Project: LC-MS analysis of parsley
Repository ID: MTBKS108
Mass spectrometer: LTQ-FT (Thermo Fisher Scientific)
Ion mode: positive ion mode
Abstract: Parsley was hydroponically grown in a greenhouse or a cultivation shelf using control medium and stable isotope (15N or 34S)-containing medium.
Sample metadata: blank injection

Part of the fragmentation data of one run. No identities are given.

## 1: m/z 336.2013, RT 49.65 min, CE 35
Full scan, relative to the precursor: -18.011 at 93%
above 50% of base peak: [169.027 / 318.217]
15-50%: [115.137 / 123.009 / 250.816 / 251.776 / 273.113 / 290.211 / 291.032 / 301.193 / 318.928 / 327.332]
4-15%: [100.985 / 121.030 / 139.122 / 183.097 / 201.070 / 202.997 / 211.118 / 215.176 / 242.952 / 248.791 / 258.056 / 261.026 / 274.067 / 283.086 / 288.058 / 308.095]

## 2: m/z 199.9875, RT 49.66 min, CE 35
above 50% of base peak: [158.902]
4-15%: [182.016]
below 4%: [69.024 / 69.930 / 81.970 / 82.953 / 83.923 / 86.071 / 93.014 / 95.957 / 97.001 / 97.963 / 99.977 / 111.069 / 111.991 / 115.010 / 121.903 / 163.054 / 176.953 / 181.132 / 183.058]

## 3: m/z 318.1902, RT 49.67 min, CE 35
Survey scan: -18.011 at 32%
above 50% of base peak: [300.027 / 300.933]
15-50%: [241.064 / 255.067 / 271.774 / 275.851 / 276.764 / 283.225]
4-15%: [141.079 / 158.969 / 168.814 / 177.026 / 182.986 / 195.004 / 207.174 / 209.064 / 211.159 / 215.023 / 238.269 / 247.060 / 257.280 / 258.739 / 261.102 / 262.053 / 265.317 / 269.241 / 275.009 / 282.036]

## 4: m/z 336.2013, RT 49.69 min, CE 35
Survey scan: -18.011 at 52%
above 50% of base peak: [122.988 / 251.120 / 318.127 / 319.001]
15-50%: [115.154 / 169.092 / 291.029]
4-15%: [139.176 / 140.963 / 142.848 / 150.139 / 153.116 / 154.987 / 163.113 / 177.130 / 182.916 / 233.059 / 249.226 / 254.898 / 260.897 / 268.996 / 290.025 / 292.028 / 299.208 / 301.349 / 305.208]
below 4%: [147.115 / 167.984]

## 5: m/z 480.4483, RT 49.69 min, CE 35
above 50% of base peak: [292.932 / 423.233 / 434.056 / 435.137 / 462.070 / 462.908]
15-50%: [149.915 / 263.047 / 291.022 / 322.340 / 330.232 / 371.050 / 382.906 / 395.301 / 416.146 / 416.860 / 418.182 / 420.183 / 421.228 / 426.921 / 436.059 / 439.263 / 443.989 / 451.427 / 463.659]
4-15%: [205.160 / 424.264 / 432.837]

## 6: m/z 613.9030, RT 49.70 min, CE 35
above 50% of base peak: [553.138 / 577.416 / 595.745]
15-50%: [499.039 / 516.140 / 539.495 / 568.284 / 570.232 / 597.268]

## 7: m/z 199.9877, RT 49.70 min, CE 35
above 50% of base peak: [158.934]
below 4%: [68.907 / 82.924 / 83.978 / 95.986 / 97.113 / 98.128 / 100.097 / 108.052 / 111.093 / 122.049 / 126.064 / 176.991 / 182.067 / 183.025]

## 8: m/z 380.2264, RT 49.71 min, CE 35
above 50% of base peak: [362.300]
15-50%: [363.252]
4-15%: [123.133 / 130.853 / 168.965 / 198.991 / 252.134 / 280.065 / 283.220 / 289.277 / 296.153 / 305.917 / 317.357 / 322.220 / 323.324 / 334.058 / 335.860 / 337.130 / 339.230 / 344.291 / 345.068 / 356.760 / 365.335]
below 4%: [148.876 / 277.239 / 292.166 / 313.195 / 334.664]

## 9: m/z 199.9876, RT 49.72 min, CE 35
above 50% of base peak: [158.861]
4-15%: [111.033 / 181.943 / 183.055]
below 4%: [67.965 / 70.062 / 71.944 / 81.100 / 82.027 / 83.047 / 83.906 / 93.054 / 94.125 / 94.960 / 95.971 / 97.039 / 98.056 / 100.062 / 107.090 / 107.953 / 112.058 / 115.013 / 121.939 / 124.059 / 129.009 / 163.146 / 176.922 / 181.230]

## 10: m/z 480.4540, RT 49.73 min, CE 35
above 50% of base peak: [244.095 / 267.327 / 321.231 / 399.120 / 445.085 / 462.386]
15-50%: [269.253 / 303.379 / 310.831 / 313.003 / 347.140 / 379.390 / 393.406 / 417.097 / 420.399 / 423.078 / 431.264 / 444.078 / 465.723 / 470.666]
4-15%: [168.935 / 211.149 / 284.112 / 290.800 / 331.256 / 359.164 / 408.903 / 449.050]

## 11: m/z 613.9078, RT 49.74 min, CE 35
above 50% of base peak: [477.470 / 602.183]
15-50%: [263.300 / 389.911 / 524.394 / 569.739]
4-15%: [265.149 / 356.339 / 357.221 / 595.240]

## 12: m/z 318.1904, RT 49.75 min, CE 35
above 50% of base peak: [300.063 / 300.969]
15-50%: [254.987 / 272.955 / 283.089]
4-15%: [96.977 / 157.017 / 158.893 / 168.978 / 258.866 / 265.065 / 271.804 / 287.119]
below 4%: [113.064 / 136.969 / 140.919 / 151.107 / 152.980 / 172.024 / 179.018 / 195.247 / 200.856 / 211.016 / 223.137 / 225.264 / 243.195 / 244.082 / 260.945]

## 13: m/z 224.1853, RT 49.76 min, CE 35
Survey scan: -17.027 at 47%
above 50% of base peak: [182.930 / 207.051]
4-15%: [208.021]
below 4%: [172.063 / 178.102 / 209.973]

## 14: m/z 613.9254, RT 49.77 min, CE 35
above 50% of base peak: [199.193 / 223.020 / 357.933 / 592.400]
15-50%: [257.224 / 286.974 / 347.047 / 393.118 / 454.356 / 465.948 / 538.879 / 545.083 / 572.953 / 590.779 / 595.307 / 596.057]
4-15%: [343.179]

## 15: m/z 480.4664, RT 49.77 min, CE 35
above 50% of base peak: [462.670]
15-50%: [202.948 / 276.032 / 394.074 / 421.283 / 422.307 / 423.282 / 443.138]
4-15%: [177.054 / 211.004 / 266.795 / 271.831 / 323.042 / 348.978 / 360.912 / 365.117 / 389.978 / 397.118 / 399.867 / 400.908 / 416.785 / 426.778 / 434.951 / 439.064 / 445.154 / 459.461]

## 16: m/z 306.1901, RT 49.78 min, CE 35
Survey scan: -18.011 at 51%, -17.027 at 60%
above 50% of base peak: [243.148 / 264.953 / 288.067 / 289.072]
15-50%: [260.266 / 261.108 / 277.995]
4-15%: [110.879 / 115.033 / 126.909 / 129.053 / 152.947 / 171.104 / 182.005 / 183.066 / 186.939 / 210.966 / 215.070 / 220.854 / 232.274 / 246.179 / 262.211 / 271.069 / 274.724 / 276.033 / 281.712 / 282.989 / 291.041]

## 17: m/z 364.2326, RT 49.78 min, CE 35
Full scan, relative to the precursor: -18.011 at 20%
above 50% of base peak: [169.079 / 346.276]
15-50%: [114.864 / 123.078 / 165.007 / 233.274 / 251.119 / 272.705 / 283.337 / 301.100 / 329.388 / 347.216]
4-15%: [124.983 / 127.060 / 144.924 / 185.026 / 243.054 / 261.181 / 262.008 / 306.068 / 307.027 / 314.866 / 318.302 / 319.134 / 320.045 / 321.178 / 323.191 / 336.066]

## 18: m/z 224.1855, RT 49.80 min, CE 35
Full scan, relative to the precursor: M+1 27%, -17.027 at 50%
above 50% of base peak: [182.881 / 206.973]
15-50%: [208.088]
4-15%: [200.795]
below 4%: [165.111 / 173.888 / 177.834 / 203.990]

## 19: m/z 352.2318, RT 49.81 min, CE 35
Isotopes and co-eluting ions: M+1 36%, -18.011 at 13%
above 50% of base peak: [334.172]
15-50%: [288.808 / 307.045]
4-15%: [110.868 / 112.956 / 122.949 / 131.041 / 149.118 / 171.075 / 199.167 / 234.980 / 254.907 / 262.165 / 273.911 / 276.166 / 282.295 / 288.038 / 308.158 / 335.100]
below 4%: [115.986 / 139.078 / 140.879 / 150.115 / 179.182 / 213.137 / 236.063 / 249.951 / 311.192]

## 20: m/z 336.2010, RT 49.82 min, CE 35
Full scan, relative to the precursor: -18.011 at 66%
above 50% of base peak: [318.206 / 319.120]
15-50%: [115.049 / 122.914 / 168.971 / 251.082 / 300.192 / 300.959 / 317.143]
4-15%: [94.948 / 121.134 / 141.035 / 172.941 / 183.082 / 193.191 / 195.224 / 196.947 / 200.977 / 219.159 / 225.202 / 262.109 / 266.793 / 269.337 / 273.271 / 285.259 / 293.836 / 307.817 / 323.077]

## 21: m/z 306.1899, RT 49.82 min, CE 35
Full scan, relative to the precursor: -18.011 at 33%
above 50% of base peak: [264.911 / 288.071 / 289.061]
15-50%: [170.882 / 260.201 / 270.131]
4-15%: [172.019 / 187.001 / 216.090 / 229.283 / 243.159 / 248.124 / 261.162 / 270.911]
below 4%: [96.962 / 113.090 / 150.990 / 200.901 / 204.092 / 209.109 / 215.067 / 218.274 / 234.273 / 235.232 / 239.125 / 257.128 / 262.210 / 282.188]

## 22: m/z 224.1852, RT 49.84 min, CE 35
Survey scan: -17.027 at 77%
above 50% of base peak: [182.947 / 207.059]
4-15%: [206.242 / 208.103]
below 4%: [153.123 / 178.169 / 179.986 / 189.035 / 200.776]

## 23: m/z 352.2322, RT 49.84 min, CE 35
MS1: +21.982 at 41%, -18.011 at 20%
above 50% of base peak: [334.200]
15-50%: [288.894]
4-15%: [112.996 / 122.967 / 170.834 / 173.089 / 179.051 / 255.201 / 256.186 / 278.172 / 293.198 / 306.258 / 308.203 / 316.945 / 319.785 / 335.087]
below 4%: [101.125 / 110.957 / 115.001 / 125.007 / 159.180 / 181.025 / 221.998 / 257.837 / 283.878 / 294.003 / 323.019 / 328.773]

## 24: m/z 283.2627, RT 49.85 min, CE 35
above 50% of base peak: [265.180]
15-50%: [94.988 / 123.100 / 135.023 / 247.278]
4-15%: [81.048 / 93.030 / 97.087 / 109.027 / 121.074 / 149.100 / 151.136 / 155.037 / 162.977 / 164.989 / 177.108 / 209.130 / 213.134 / 237.045 / 241.115 / 267.067]
below 4%: [107.039 / 111.009 / 169.148 / 195.216 / 199.190 / 268.288 / 273.719]

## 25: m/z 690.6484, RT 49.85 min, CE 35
above 50% of base peak: [590.201 / 641.803 / 654.398 / 672.376]
15-50%: [344.041 / 404.419 / 471.255 / 475.123 / 630.314 / 661.811 / 673.122]

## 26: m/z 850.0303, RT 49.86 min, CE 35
above 50% of base peak: [754.435 / 761.905 / 816.249 / 832.299]

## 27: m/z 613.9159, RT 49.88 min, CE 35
above 50% of base peak: [595.944]
15-50%: [357.825 / 434.272 / 439.539 / 491.568 / 498.810 / 552.415 / 553.120 / 568.267 / 595.114]
4-15%: [279.155 / 281.331 / 550.381]

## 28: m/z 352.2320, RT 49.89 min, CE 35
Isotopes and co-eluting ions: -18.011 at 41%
above 50% of base peak: [334.196]
15-50%: [288.897]
4-15%: [111.065 / 113.023 / 123.014 / 125.014 / 198.019 / 263.086 / 306.231 / 315.137 / 317.212 / 335.061]
below 4%: [115.103 / 139.125 / 141.116 / 149.055 / 151.031 / 155.003 / 164.825 / 255.143 / 256.134 / 256.825 / 260.044 / 262.159 / 274.912 / 278.325 / 306.939 / 320.776]

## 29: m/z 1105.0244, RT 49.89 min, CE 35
above 50% of base peak: [941.394]

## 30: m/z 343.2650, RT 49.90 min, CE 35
above 50% of base peak: [325.234]
4-15%: [255.149 / 307.117]
below 4%: [169.081 / 181.027 / 187.048 / 197.083 / 210.940 / 213.183 / 231.131 / 247.137 / 283.164 / 288.840 / 297.064 / 325.990]

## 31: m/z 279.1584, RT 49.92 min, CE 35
above 50% of base peak: [204.817]
15-50%: [149.030]
4-15%: [191.014 / 221.219 / 233.173 / 261.177]
below 4%: [106.956 / 122.970 / 135.098 / 145.043 / 147.172 / 161.028 / 163.206 / 167.110 / 172.940 / 176.832 / 193.052 / 200.765 / 219.270 / 223.079 / 235.174 / 237.173 / 238.244 / 243.289 / 251.225 / 252.088 / 263.153]

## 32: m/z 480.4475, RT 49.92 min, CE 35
above 50% of base peak: [462.192]
15-50%: [391.214 / 416.666 / 439.093 / 444.409 / 445.343 / 449.536 / 463.166]
4-15%: [163.012 / 179.062 / 205.171 / 219.167 / 250.204 / 268.292 / 287.051 / 307.876 / 321.220 / 343.230 / 348.259 / 382.169 / 383.216 / 418.395 / 420.767 / 423.229 / 434.042 / 435.211 / 438.270 / 439.783]

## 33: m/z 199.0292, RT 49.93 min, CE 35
above 50% of base peak: [68.989 / 80.958 / 83.078 / 94.932 / 97.022 / 100.039 / 107.049 / 110.955 / 121.029 / 158.034 / 181.211]
15-50%: [66.978 / 71.977 / 86.010 / 92.895 / 108.986 / 114.057 / 125.053 / 128.076 / 135.065 / 139.047 / 163.134]
4-15%: [71.022 / 84.011 / 97.982 / 124.161 / 156.173 / 157.202]

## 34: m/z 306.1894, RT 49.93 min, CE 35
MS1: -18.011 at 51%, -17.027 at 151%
above 50% of base peak: [288.160 / 289.112]
15-50%: [243.172 / 260.013 / 265.004 / 271.143]
4-15%: [110.926 / 132.897 / 165.080 / 170.831 / 179.142 / 187.086 / 195.054 / 217.824 / 225.279 / 231.073 / 257.017 / 260.837 / 275.082 / 277.069]
below 4%: [137.992 / 154.983 / 199.922 / 219.984 / 229.075 / 233.867 / 241.907 / 267.857]

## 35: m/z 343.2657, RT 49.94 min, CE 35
above 50% of base peak: [325.194]
4-15%: [307.307]
below 4%: [163.197 / 194.903 / 211.083 / 219.066 / 228.881 / 238.229 / 255.078 / 301.310 / 314.385 / 319.872 / 329.248]

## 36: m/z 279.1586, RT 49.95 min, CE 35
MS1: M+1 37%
above 50% of base peak: [204.830]
15-50%: [148.971 / 261.175]
4-15%: [166.979 / 219.182 / 221.170]
below 4%: [94.980 / 108.938 / 122.912 / 135.014 / 139.017 / 193.238 / 195.050 / 222.930 / 235.134 / 237.297 / 238.244 / 243.212 / 251.084 / 258.013 / 268.034]

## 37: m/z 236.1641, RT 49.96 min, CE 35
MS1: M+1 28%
above 50% of base peak: [166.035]
4-15%: [151.057]
below 4%: [180.050 / 218.230 / 221.128]

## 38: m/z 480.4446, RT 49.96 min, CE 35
above 50% of base peak: [183.124 / 195.153 / 385.092 / 398.881 / 420.969 / 445.225 / 463.409]
15-50%: [140.948 / 258.975 / 316.146 / 331.220 / 381.460 / 389.949 / 391.253 / 393.447 / 404.974 / 406.280 / 408.327 / 409.478 / 434.059 / 435.079 / 439.088 / 459.961]
4-15%: [267.245]

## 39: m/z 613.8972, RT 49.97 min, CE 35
above 50% of base peak: [282.036 / 427.246 / 487.412 / 554.198 / 570.236 / 585.802 / 595.394]
15-50%: [269.333 / 336.331 / 353.217 / 356.064 / 447.268 / 505.483 / 555.938 / 567.888 / 572.690 / 577.763]
4-15%: [358.157]

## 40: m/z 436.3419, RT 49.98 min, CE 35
above 50% of base peak: [391.033]
4-15%: [149.070 / 390.290 / 401.216 / 418.146]
below 4%: [171.001 / 181.028 / 199.000 / 215.177 / 218.225 / 218.936 / 257.106 / 299.333 / 320.268 / 325.722 / 338.203 / 341.133 / 354.818 / 367.230 / 373.266 / 374.835 / 376.148 / 379.095 / 383.149 / 387.091 / 395.702 / 400.341 / 411.036]

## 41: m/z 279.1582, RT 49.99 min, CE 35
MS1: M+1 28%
above 50% of base peak: [204.965]
15-50%: [148.941 / 204.178 / 261.226]
4-15%: [166.929 / 187.074 / 200.923 / 207.165 / 219.102 / 221.239 / 243.167]
below 4%: [94.925 / 120.985 / 125.143 / 136.924 / 165.116 / 168.996 / 172.910 / 175.141 / 190.971 / 197.068 / 209.239 / 219.947 / 223.116 / 234.984 / 237.262 / 251.146 / 262.974]

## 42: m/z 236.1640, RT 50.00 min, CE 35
above 50% of base peak: [166.087]
4-15%: [151.093]
below 4%: [180.155 / 221.171]

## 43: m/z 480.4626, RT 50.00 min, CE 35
above 50% of base peak: [462.276]
15-50%: [155.178 / 178.024 / 186.818 / 209.225 / 266.913 / 289.043 / 347.386 / 359.157 / 362.339 / 395.109 / 463.077]
4-15%: [213.150 / 241.019 / 271.264 / 284.074 / 341.233 / 348.769 / 394.255 / 398.774 / 403.849 / 412.795 / 417.269 / 444.159 / 444.947 / 452.817 / 463.681 / 466.850]

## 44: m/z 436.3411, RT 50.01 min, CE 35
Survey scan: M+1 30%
above 50% of base peak: [390.668 / 391.275]
15-50%: [373.216 / 418.362]
4-15%: [149.148 / 260.864 / 392.795 / 400.782 / 410.031 / 419.179]
below 4%: [131.123 / 156.049 / 173.022 / 182.924 / 243.012 / 279.262 / 304.950 / 333.200 / 337.912 / 339.168 / 355.109 / 359.054 / 371.341 / 372.121 / 377.000 / 388.082 / 409.324 / 416.291]

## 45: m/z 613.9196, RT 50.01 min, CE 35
above 50% of base peak: [267.017 / 474.922 / 488.894 / 553.506]
15-50%: [352.328 / 464.391 / 556.614 / 566.252 / 577.821]

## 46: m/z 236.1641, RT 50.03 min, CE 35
above 50% of base peak: [165.997]
4-15%: [151.067]
below 4%: [180.126 / 221.065]

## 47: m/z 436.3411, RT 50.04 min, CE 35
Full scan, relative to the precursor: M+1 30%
above 50% of base peak: [390.921]
4-15%: [273.216 / 279.041 / 401.228 / 417.950]
below 4%: [135.118 / 149.015 / 151.024 / 164.979 / 181.035 / 184.932 / 189.154 / 202.150 / 213.133 / 267.192 / 303.964 / 327.143 / 348.224 / 371.057 / 371.935 / 383.268 / 392.418 / 395.017 / 408.166 / 409.237 / 412.944 / 426.835]

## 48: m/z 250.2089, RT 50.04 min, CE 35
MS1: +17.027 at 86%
above 50% of base peak: [173.199 / 174.148 / 208.895 / 231.917]
15-50%: [170.004 / 226.983 / 233.035]
4-15%: [118.013 / 136.011 / 180.215 / 181.149 / 190.182 / 192.236 / 193.084 / 203.078 / 204.154 / 204.920 / 214.242 / 215.071 / 222.209]
below 4%: [100.858 / 119.900 / 123.931 / 148.904 / 150.055 / 176.177 / 191.220 / 206.757]

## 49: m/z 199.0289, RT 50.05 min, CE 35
above 50% of base peak: [68.987 / 81.015 / 82.923 / 95.059 / 96.885 / 106.923 / 111.084 / 121.036 / 157.962 / 181.012]
15-50%: [66.912 / 71.977 / 78.989 / 92.944 / 99.966 / 114.034 / 125.048 / 128.092 / 135.023 / 156.093 / 162.967 / 180.180]
4-15%: [70.993 / 85.970 / 96.066 / 98.047 / 123.063 / 142.178]

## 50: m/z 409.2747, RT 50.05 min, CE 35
above 50% of base peak: [391.342]
15-50%: [251.151 / 321.257 / 362.939 / 393.162]
4-15%: [261.298 / 267.074 / 273.018 / 280.944 / 284.688 / 304.975 / 346.405 / 367.656 / 368.432 / 374.086 / 389.369 / 392.221]
below 4%: [237.135 / 275.208 / 349.308 / 386.031]

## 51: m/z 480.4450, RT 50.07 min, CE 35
above 50% of base peak: [462.266 / 463.061]
15-50%: [159.922 / 238.889 / 263.222 / 266.948 / 291.261 / 393.082 / 403.204 / 421.131 / 423.112 / 434.275 / 435.819 / 438.847 / 444.013 / 445.009 / 452.835 / 464.033 / 471.262]
4-15%: [137.085 / 215.127 / 394.985 / 401.776 / 435.096 / 447.392]
